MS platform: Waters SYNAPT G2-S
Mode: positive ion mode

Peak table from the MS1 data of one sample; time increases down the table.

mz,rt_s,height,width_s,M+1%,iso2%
427.287,750,4.5e2,10,-,-
175.100,750,4.4e2,9,-,-
661.424,750,4.0e2,4,-,-
421.321,750,3.6e2,6,-,-
397.280,750,2.7e2,7,-,-
135.069,750,2.4e2,8,-,-
415.252,750,4.1e2,4,-,-
131.087,750,2.5e2,9,-,-
457.281,750,2.4e2,2,-,-
438.349,750,5.3e2,5,-,-
369.357,750,3.8e2,19,-,-
225.115,750,3.5e2,10,-,-
125.109,750,2.5e2,16,-,-
159.118,750,2.5e2,7,-,-
355.251,751,5.9e2,5,-,-
557.424,751,4.5e2,8,-,-
488.337,751,3.6e2,5,-,-
591.367,751,3.4e2,8,-,-
561.241,751,3.1e2,9,-,-
371.191,751,2.9e2,4,-,-
356.305,751,2.4e2,5,-,-
173.135,751,5.0e2,5,-,-
365.141,751,5.0e2,11,-,-
617.396,751,4.6e2,6,-,-
639.413,751,4.1e2,3,85,-
498.408,751,4.8e2,4,-,-
441.307,751,4.4e2,8,-,-
393.303,751,4.1e2,3,-,-
311.225,751,4.1e2,3,-,-
269.252,751,4.0e2,9,-,-
236.171,751,3.5e2,8,-,-
177.129,751,3.1e2,6,-,-
229.144,751,3.1e2,20,-,-
310.316,751,2.8e2,12,-,-
361.242,751,2.4e2,4,-,-
121.102,751,2.3e2,3,-,-
371.231,752,4.1e2,5,-,-
324.332,752,3.1e2,3,-,-
95.061,752,2.6e2,11,-,-
595.383,752,6.0e2,6,67,-
284.242,752,5.1e2,11,-,-
83.086,752,3.8e2,2,-,-
369.359,752,3.6e2,3,-,-
133.087,752,3.3e2,18,-,-
365.216,752,2.5e2,4,-,-
284.238,753,3.4e2,9,-,-
109.102,753,2.7e2,9,-,-
135.082,753,2.6e2,6,-,-
182.193,753,5.1e2,10,-,-
766.539,753,4.4e2,8,-,-
444.338,753,2.8e2,4,-,-
429.249,753,2.7e2,9,-,-
371.226,753,2.4e2,5,-,-
229.238,753,2.4e2,6,-,-
271.099,753,2.3e2,6,-,-
824.331,754,3.2e2,11,-,-
567.340,754,3.1e2,5,-,-
121.077,754,2.8e2,9,-,-
396.215,755,5.5e2,6,-,-
349.302,755,4.8e2,3,-,-
297.223,755,4.7e2,18,-,-
752.599,755,3.7e2,5,-,-
115.055,755,3.6e2,5,-,-
430.396,755,2.7e2,7,-,-
225.223,755,2.6e2,6,-,-
89.060,755,2.6e2,5,-,-
291.235,755,5.5e2,11,-,-
297.245,755,5.4e2,14,-,-
365.145,755,5.4e2,16,-,-
118.066,755,5.3e2,12,-,-
523.311,755,3.8e2,10,-,-
123.118,755,3.4e2,3,-,-
95.086,755,2.6e2,6,-,-
535.407,755,2.4e2,4,-,-
432.346,755,2.4e2,4,-,-
255.215,756,6.1e2,7,-,-
551.353,756,5.8e2,6,50,-
315.182,756,5.7e2,7,-,-
529.380,756,4.5e2,6,-,-
529.340,756,3.9e2,7,-,-
329.215,756,3.5e2,8,-,-
247.246,756,3.1e2,11,-,-
105.071,756,3.1e2,17,-,-
451.180,756,3.0e2,8,-,-
273.190,756,2.6e2,6,-,-
679.486,756,2.5e2,11,-,-
329.194,756,4.5e2,10,-,-
273.170,756,4.1e2,10,-,-
271.158,756,3.9e2,9,-,-
746.545,756,3.7e2,7,-,-
227.131,756,3.5e2,10,-,-
405.267,756,3.4e2,4,-,-
530.382,756,3.3e2,3,-,-
347.204,756,3.3e2,7,-,-
199.151,756,3.2e2,7,-,-
892.559,756,2.7e2,11,-,-
431.347,757,4.6e2,7,-,-
435.257,757,4.5e2,5,-,-
463.310,759,5.2e2,7,-,-
996.625,759,5.2e2,4,-,-
